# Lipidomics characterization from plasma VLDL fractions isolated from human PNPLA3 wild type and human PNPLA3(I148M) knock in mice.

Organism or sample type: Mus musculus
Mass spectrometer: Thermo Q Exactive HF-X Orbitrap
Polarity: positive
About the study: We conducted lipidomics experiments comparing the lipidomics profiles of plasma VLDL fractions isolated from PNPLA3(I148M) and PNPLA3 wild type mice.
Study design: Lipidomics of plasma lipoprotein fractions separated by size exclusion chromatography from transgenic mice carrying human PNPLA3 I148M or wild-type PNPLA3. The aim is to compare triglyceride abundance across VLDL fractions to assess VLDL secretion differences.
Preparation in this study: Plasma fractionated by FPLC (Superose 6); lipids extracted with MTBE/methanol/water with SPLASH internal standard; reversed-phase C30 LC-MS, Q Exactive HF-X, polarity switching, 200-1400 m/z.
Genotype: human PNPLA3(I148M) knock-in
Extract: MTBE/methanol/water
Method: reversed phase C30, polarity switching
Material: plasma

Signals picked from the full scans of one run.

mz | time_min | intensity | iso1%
235.1918 | 13.15 | 1.2e5 | -
207.1494 | 13.15 | 1.2e5 | -
224.9625 | 13.17 | 3.5e5 | -
759.6729 | 13.17 | 3.1e5 | -
753.2174 | 13.17 | 2.3e5 | -
891.6545 | 13.17 | 2.2e5 | -
745.6930 | 13.17 | 2.1e5 | -
246.1207 | 13.17 | 1.7e5 | -
1022.8571 | 13.17 | 1.6e5 | -
420.3322 | 13.17 | 1.5e5 | -
663.6415 | 13.17 | 1.4e5 | -
562.5408 | 13.17 | 1.4e5 | -
204.1241 | 13.17 | 1.3e5 | -
270.1561 | 13.17 | 1.2e5 | -
753.2448 | 13.18 | 2.7e5 | -
339.1776 | 13.18 | 2.0e5 | -
416.7974 | 13.18 | 1.7e5 | -
409.2550 | 13.18 | 1.7e5 | -
367.1710 | 13.18 | 1.7e5 | -
381.1498 | 13.18 | 1.6e5 | -
773.0899 | 13.19 | 3.0e5 | -
725.6892 | 13.19 | 2.8e5 | -
665.5984 | 13.19 | 2.1e5 | -
237.1345 | 13.19 | 1.7e5 | -
266.1477 | 13.19 | 1.4e5 | -
717.6145 | 13.21 | 2.0e5 | -
390.2981 | 13.21 | 1.6e5 | -
338.2177 | 13.21 | 1.4e5 | -
689.6440 | 13.21 | 1.4e5 | -
736.5091 | 13.21 | 1.4e5 | -
335.2194 | 13.21 | 1.2e5 | -
203.1505 | 13.21 | 1.2e5 | -
225.1961 | 13.21 | 1.1e5 | -
680.5776 | 13.22 | 3.7e5 | -
760.6680 | 13.22 | 3.2e5 | -
814.7171 | 13.22 | 2.2e5 | -
280.1763 | 13.22 | 2.0e5 | -
266.1729 | 13.22 | 2.0e5 | -
339.3735 | 13.22 | 1.2e5 | -
353.2295 | 13.22 | 1.1e5 | -
743.6775 | 13.24 | 2.4e5 | -
338.1081 | 13.24 | 2.1e5 | -
252.1450 | 13.24 | 1.7e5 | -
733.5068 | 13.24 | 1.6e5 | -
786.6857 | 13.25 | 3.6e5 | -
713.6558 | 13.25 | 2.7e5 | -
735.6389 | 13.25 | 2.7e5 | -
242.0350 | 13.25 | 2.6e5 | -
659.5144 | 13.25 | 2.3e5 | -
776.5554 | 13.25 | 2.0e5 | -
251.1255 | 13.25 | 1.6e5 | -
802.4998 | 13.25 | 1.4e5 | -
245.1361 | 13.25 | 1.2e5 | -
271.1766 | 13.25 | 1.1e5 | -
567.4929 | 13.25 | 1.1e5 | -
321.2037 | 13.25 | 1.0e5 | -
740.5784 | 13.27 | 1.8e5 | -
323.2192 | 13.27 | 1.5e5 | -
244.1406 | 13.27 | 1.4e5 | -
833.5721 | 13.27 | 1.0e5 | -
557.4462 | 13.30 | 2.0e5 | -
343.1542 | 13.30 | 1.9e5 | -
753.2353 | 13.30 | 1.3e5 | -
295.2130 | 13.30 | 1.3e5 | -
294.2279 | 13.30 | 1.2e5 | -
325.1983 | 13.32 | 1.9e5 | -
536.6138 | 13.32 | 1.8e5 | -
228.1458 | 13.32 | 1.5e5 | -
241.0957 | 13.32 | 1.3e5 | -
343.0452 | 13.32 | 1.3e5 | -
230.1753 | 13.32 | 1.2e5 | -
246.1208 | 13.32 | 1.0e5 | -
281.1724 | 13.33 | 1.4e5 | -
295.2244 | 13.33 | 1.2e5 | -
238.1661 | 13.33 | 1.2e5 | -
240.1900 | 13.33 | 1.2e5 | -
265.1773 | 13.33 | 1.1e5 | -
235.1917 | 13.34 | 1.3e5 | -
219.0860 | 13.34 | 1.2e5 | -
506.5134 | 13.34 | 1.1e5 | -
307.2491 | 13.36 | 1.2e5 | -
414.2699 | 13.36 | 1.2e5 | -
760.5790 | 13.36 | 1.1e5 | -
253.1775 | 13.36 | 1.1e5 | -
283.0703 | 13.36 | 1.1e5 | -
212.1760 | 13.36 | 9.7e4 | -
1072.3092 | 13.38 | 1.3e5 | -
309.1674 | 13.38 | 9.8e4 | -
476.3070 | 13.41 | 1.2e5 | -
392.2880 | 13.41 | 1.1e5 | -
430.3646 | 13.41 | 9.9e4 | -
330.0315 | 13.42 | 1.4e5 | -
313.1170 | 13.42 | 1.1e5 | -
266.2228 | 13.42 | 9.5e4 | -
393.3386 | 13.45 | 1.9e5 | -
542.4272 | 13.45 | 1.3e5 | -
331.0317 | 13.45 | 1.1e5 | -
668.6191 | 13.46 | 2.8e5 | 38
733.5496 | 13.46 | 2.3e5 | -
710.5615 | 13.46 | 1.8e5 | -
339.0518 | 13.46 | 1.1e5 | -
242.1612 | 13.46 | 1.0e5 | -
309.1307 | 13.48 | 1.4e5 | -
512.3017 | 13.48 | 1.3e5 | -
689.5253 | 13.48 | 1.0e5 | -
496.3853 | 13.49 | 1.2e5 | -
372.2804 | 13.51 | 9.6e4 | -
297.1672 | 13.52 | 1.6e5 | -
653.5703 | 13.52 | 1.5e5 | -
746.6645 | 13.52 | 1.0e5 | -
251.2232 | 13.52 | 1.0e5 | -
216.1458 | 13.54 | 1.2e5 | -
781.6391 | 13.55 | 1.9e5 | -
665.6005 | 13.55 | 1.4e5 | -
408.3326 | 13.55 | 1.4e5 | -
494.4767 | 13.55 | 1.4e5 | -
331.0317 | 13.55 | 1.1e5 | -
414.2700 | 13.55 | 1.1e5 | -
249.1464 | 13.55 | 1.0e5 | -
747.5667 | 13.57 | 1.1e5 | -
629.5040 | 13.57 | 1.0e5 | -
344.0473 | 13.58 | 1.2e5 | -
335.2192 | 13.58 | 9.8e4 | -
780.6359 | 13.60 | 3.0e5 | -
254.1611 | 13.60 | 1.5e5 | -
291.2538 | 13.60 | 1.5e5 | -
222.1350 | 13.60 | 1.3e5 | -
243.0197 | 13.60 | 9.9e4 | -
208.1334 | 13.60 | 9.7e4 | -
378.3216 | 13.64 | 1.1e5 | -
287.1830 | 13.64 | 1.0e5 | -
215.2202 | 13.64 | 9.3e4 | -
207.0855 | 13.66 | 1.6e5 | -
271.1880 | 13.70 | 1.1e5 | -
294.9391 | 13.70 | 1.1e5 | -
309.1676 | 13.70 | 9.6e4 | -
248.1243 | 13.73 | 1.5e5 | -
704.5223 | 13.73 | 1.5e5 | -
210.1604 | 13.73 | 1.4e5 | -
279.1576 | 13.73 | 1.2e5 | -
204.1241 | 13.73 | 1.2e5 | -
546.2861 | 13.73 | 1.1e5 | -
478.4819 | 13.73 | 1.0e5 | -
306.0316 | 13.73 | 9.9e4 | -
364.3058 | 13.73 | 9.8e4 | -
307.1883 | 13.73 | 9.4e4 | -
246.2429 | 13.74 | 1.6e5 | -
239.0803 | 13.74 | 1.4e5 | -
270.1561 | 13.74 | 1.1e5 | -
381.3407 | 13.74 | 1.1e5 | -
216.1596 | 13.74 | 1.0e5 | -
327.2019 | 13.74 | 9.8e4 | -
219.0861 | 13.74 | 9.2e4 | -
293.2088 | 13.76 | 1.3e5 | -
339.3737 | 13.76 | 1.0e5 | -
210.1702 | 13.76 | 9.3e4 | -
666.5861 | 13.77 | 2.3e5 | -
801.7208 | 13.77 | 2.0e5 | -
228.1170 | 13.77 | 1.4e5 | -
209.1650 | 13.77 | 1.4e5 | -
645.4986 | 13.77 | 1.2e5 | -
487.3612 | 13.77 | 1.2e5 | -
215.1756 | 13.77 | 1.2e5 | -
730.6860 | 13.79 | 3.1e5 | 60
585.4777 | 13.80 | 1.4e5 | -
737.6449 | 13.80 | 1.3e5 | -
240.1707 | 13.80 | 1.3e5 | -
229.1048 | 13.80 | 1.2e5 | -
409.3720 | 13.80 | 1.1e5 | -
266.1387 | 13.80 | 9.7e4 | -
335.2194 | 13.80 | 9.4e4 | -
246.1206 | 13.83 | 1.1e5 | -
238.1662 | 13.83 | 1.1e5 | -
802.7238 | 13.83 | 9.6e4 | -
282.1174 | 13.85 | 1.1e5 | -
983.8745 | 13.85 | 1.0e5 | -
333.2399 | 13.86 | 1.7e5 | -
452.3584 | 13.86 | 1.5e5 | -
204.1596 | 13.86 | 1.4e5 | -
407.3355 | 13.86 | 1.1e5 | -
551.2413 | 13.86 | 9.3e4 | -
503.4937 | 13.86 | 9.3e4 | -
693.6880 | 13.88 | 3.6e5 | 49
233.1538 | 13.88 | 1.2e5 | -
370.3318 | 13.88 | 9.1e4 | -
430.3644 | 13.89 | 9.5e4 | -
341.2303 | 13.89 | 9.5e4 | -
513.4200 | 13.91 | 1.8e5 | -
405.1258 | 13.91 | 1.7e5 | -
235.1916 | 13.91 | 9.6e4 | -
212.1760 | 13.92 | 1.1e5 | -
272.1857 | 13.92 | 1.1e5 | -
254.1694 | 13.92 | 1.0e5 | -
834.6061 | 13.94 | 1.6e5 | -
366.1397 | 13.94 | 1.5e5 | -
475.4630 | 13.94 | 1.2e5 | -
726.4633 | 13.94 | 9.2e4 | -
309.1307 | 13.95 | 1.3e5 | -
226.0993 | 13.95 | 1.3e5 | -
241.0698 | 13.97 | 1.2e5 | -
264.1813 | 13.97 | 9.1e4 | -
353.1934 | 13.98 | 1.1e5 | -
365.1927 | 13.98 | 1.0e5 | -
734.5712 | 14.00 | 1.5e5 | -
392.2881 | 14.00 | 1.2e5 | -
478.4819 | 14.00 | 1.2e5 | -
518.5148 | 14.01 | 1.3e5 | -
242.1612 | 14.01 | 9.2e4 | -
216.1458 | 14.02 | 1.0e5 | -
337.1382 | 14.04 | 1.2e5 | -
281.1601 | 14.04 | 1.0e5 | -
604.5518 | 14.05 | 1.2e5 | -
211.1442 | 14.05 | 1.1e5 | -
679.6357 | 14.05 | 1.1e5 | -
432.2385 | 14.05 | 9.6e4 | -
343.0451 | 14.07 | 1.2e5 | -
245.1363 | 14.07 | 1.2e5 | -
340.3325 | 14.07 | 1.1e5 | -
227.2119 | 14.07 | 9.2e4 | -
265.1776 | 14.07 | 9.1e4 | -
278.1604 | 14.08 | 1.1e5 | -
309.1675 | 14.08 | 1.0e5 | -
409.3720 | 14.08 | 1.0e5 | -
335.2194 | 14.08 | 9.8e4 | -
212.1759 | 14.12 | 1.1e5 | -
263.1497 | 14.12 | 9.6e4 | -
551.2413 | 14.12 | 9.4e4 | -
297.2036 | 14.13 | 1.7e5 | -
732.5480 | 14.13 | 1.6e5 | -
413.3239 | 14.13 | 1.1e5 | -
578.5704 | 14.13 | 9.1e4 | -
249.1465 | 14.13 | 9.1e4 | -
576.5568 | 14.14 | 1.3e5 | -
261.1963 | 14.14 | 1.1e5 | -
337.1984 | 14.14 | 1.0e5 | -
393.3350 | 14.14 | 9.7e4 | -
318.3005 | 14.14 | 9.3e4 | -
477.4786 | 14.16 | 2.9e5 | -
245.1722 | 14.16 | 1.7e5 | -
287.1829 | 14.16 | 1.1e5 | -
591.5655 | 14.16 | 9.3e4 | -
561.5727 | 14.16 | 9.3e4 | -
542.4273 | 14.17 | 1.2e5 | -
255.1451 | 14.19 | 1.4e5 | -
227.1006 | 14.20 | 1.4e5 | -
210.1701 | 14.20 | 9.3e4 | -
219.0860 | 14.23 | 1.1e5 | -
305.0293 | 14.23 | 1.1e5 | -
208.1334 | 14.23 | 1.0e5 | -
212.1759 | 14.23 | 9.2e4 | -
203.1506 | 14.25 | 1.3e5 | -
205.0750 | 14.25 | 1.3e5 | -
270.1560 | 14.25 | 1.1e5 | -
421.3522 | 14.26 | 1.3e5 | -
238.1661 | 14.26 | 1.0e5 | -
365.1926 | 14.26 | 9.7e4 | -
409.3722 | 14.26 | 9.7e4 | -
339.2505 | 14.26 | 9.3e4 | -
537.3957 | 14.28 | 2.1e5 | -
311.1452 | 14.28 | 9.1e4 | -
282.1178 | 14.29 | 9.4e4 | -
251.2233 | 14.29 | 9.2e4 | -
207.1494 | 14.31 | 1.3e5 | -
271.1767 | 14.31 | 1.1e5 | -
216.1458 | 14.31 | 1.1e5 | -
532.4404 | 14.31 | 1.1e5 | -
354.2852 | 14.32 | 1.1e5 | -
288.9221 | 14.34 | 2.3e5 | -
356.9095 | 14.36 | 1.4e5 | -
595.5239 | 14.36 | 1.3e5 | -
645.4988 | 14.36 | 1.2e5 | -
293.1970 | 14.36 | 9.5e4 | -
537.5364 | 14.37 | 3.6e5 | 37
559.5187 | 14.37 | 1.9e5 | -
629.5040 | 14.37 | 1.2e5 | -
291.2177 | 14.37 | 1.0e5 | -
302.2339 | 14.37 | 1.0e5 | -
496.3853 | 14.38 | 1.2e5 | -
476.3074 | 14.41 | 1.3e5 | -
341.2301 | 14.41 | 1.0e5 | -
494.4767 | 14.43 | 1.3e5 | -
478.4820 | 14.43 | 1.2e5 | -
349.2348 | 14.43 | 1.1e5 | -
319.2244 | 14.43 | 9.9e4 | -
240.1707 | 14.43 | 9.1e4 | -
1068.9438 | 14.45 | 3.7e5 | 65
1041.9300 | 14.45 | 2.9e5 | -
1067.9461 | 14.45 | 2.5e5 | -
246.2221 | 14.45 | 1.4e5 | -
1097.9755 | 14.45 | 1.2e5 | -
1085.9639 | 14.45 | 1.2e5 | -
337.1380 | 14.45 | 1.1e5 | -
240.1900 | 14.45 | 1.1e5 | -
246.1207 | 14.45 | 1.1e5 | -
251.4590 | 14.45 | 1.1e5 | -
266.2229 | 14.45 | 9.8e4 | -
251.7102 | 14.45 | 9.6e4 | -
1158.0125 | 14.46 | 2.5e5 | 84
684.6128 | 14.46 | 2.2e5 | -
245.9634 | 14.46 | 2.2e5 | 41
224.9574 | 14.46 | 9.2e4 | -
245.9714 | 14.47 | 1.7e5 | -
998.8877 | 14.49 | 2.7e5 | 65
246.2143 | 14.49 | 1.6e5 | -
961.8927 | 14.50 | 1.9e5 | -
1022.9611 | 14.50 | 1.8e5 | -
248.0456 | 14.50 | 1.6e5 | -
381.3407 | 14.50 | 1.5e5 | -
665.5996 | 14.50 | 1.3e5 | -
1048.9749 | 14.50 | 1.3e5 | -
306.0314 | 14.50 | 1.2e5 | -
413.3241 | 14.50 | 1.2e5 | -
295.2494 | 14.50 | 1.2e5 | -
645.4989 | 14.50 | 1.1e5 | -
275.1172 | 14.50 | 1.1e5 | -
263.1868 | 14.50 | 1.1e5 | -
965.8638 | 14.50 | 9.2e4 | -
1051.9723 | 14.52 | 1.8e5 | -
601.4726 | 14.52 | 1.6e5 | -
1007.9433 | 14.52 | 1.6e5 | -
557.4463 | 14.52 | 1.5e5 | -
393.3347 | 14.52 | 1.1e5 | -
274.2016 | 14.53 | 1.7e5 | -
487.3608 | 14.53 | 9.5e4 | -
302.2339 | 14.55 | 1.4e5 | -
546.2861 | 14.55 | 1.3e5 | -
344.0473 | 14.55 | 1.3e5 | -
333.2400 | 14.55 | 1.2e5 | -
503.4941 | 14.55 | 1.1e5 | -
561.5725 | 14.55 | 1.1e5 | -
278.1606 | 14.55 | 1.1e5 | -
432.2386 | 14.55 | 9.5e4 | -
204.1595 | 14.56 | 1.2e5 | -
430.3644 | 14.56 | 9.7e4 | -
309.1675 | 14.59 | 1.0e5 | -
204.1240 | 14.62 | 1.1e5 | -
679.6357 | 14.62 | 1.1e5 | -
216.1597 | 14.62 | 1.1e5 | -
281.2337 | 14.62 | 1.0e5 | -
275.2776 | 14.62 | 1.0e5 | -
629.5041 | 14.62 | 9.3e4 | -
211.1443 | 14.62 | 9.2e4 | -
266.1477 | 14.65 | 1.1e5 | -
258.1563 | 14.67 | 1.3e5 | -
565.4809 | 14.67 | 1.3e5 | -
560.5255 | 14.68 | 2.0e5 | -
393.3356 | 14.68 | 1.9e5 | -
243.0196 | 14.68 | 1.1e5 | -
330.0315 | 14.70 | 1.1e5 | -
270.1561 | 14.70 | 1.1e5 | -
647.5591 | 14.71 | 2.9e5 | 48
207.1494 | 14.71 | 1.2e5 | -
277.2022 | 14.71 | 1.2e5 | -
212.1758 | 14.71 | 1.0e5 | -
591.5657 | 14.73 | 9.9e4 | -
245.1722 | 14.74 | 1.7e5 | -
311.2560 | 14.75 | 1.4e5 | -
246.2429 | 14.75 | 1.3e5 | -
689.5250 | 14.75 | 1.2e5 | -
265.0909 | 14.75 | 1.2e5 | -
227.2118 | 14.75 | 9.7e4 | -
335.2555 | 14.75 | 9.2e4 | -
239.0803 | 14.77 | 1.2e5 | -
378.3214 | 14.77 | 1.1e5 | -
267.1932 | 14.78 | 1.3e5 | -
667.6634 | 14.80 | 1.1e5 | -
219.0860 | 14.80 | 1.1e5 | -
330.0315 | 14.80 | 1.0e5 | -
430.3645 | 14.80 | 9.7e4 | -
343.0451 | 14.81 | 1.1e5 | -
275.2775 | 14.83 | 1.0e5 | -
351.2144 | 14.83 | 1.0e5 | -
311.1450 | 14.83 | 9.8e4 | -
287.1830 | 14.83 | 9.8e4 | -
452.3584 | 14.84 | 1.5e5 | -
668.6184 | 14.84 | 9.9e4 | -
321.2644 | 14.84 | 9.1e4 | -
744.5547 | 14.86 | 1.6e5 | -
665.6007 | 14.86 | 1.1e5 | -
475.4630 | 14.86 | 1.0e5 | -
249.1464 | 14.86 | 9.6e4 | -
293.1969 | 14.86 | 9.5e4 | -
271.1880 | 14.86 | 9.1e4 | -
256.1908 | 14.87 | 1.2e5 | -
329.0294 | 14.87 | 1.1e5 | -
341.1573 | 14.87 | 1.1e5 | -
381.1498 | 14.89 | 1.0e5 | -
248.0455 | 14.90 | 1.1e5 | -
430.3646 | 14.93 | 1.2e5 | -
373.1831 | 14.93 | 9.4e4 | -
243.0195 | 14.95 | 1.2e5 | -
405.1259 | 14.96 | 1.6e5 | -
254.1611 | 14.96 | 1.5e5 | -
364.3057 | 14.96 | 1.3e5 | -
245.1362 | 14.96 | 1.2e5 | -
476.3072 | 14.96 | 1.2e5 | -
203.1505 | 14.96 | 1.1e5 | -
714.6588 | 14.98 | 1.3e5 | -
344.0473 | 14.99 | 1.2e5 | -
254.1692 | 14.99 | 9.7e4 | -
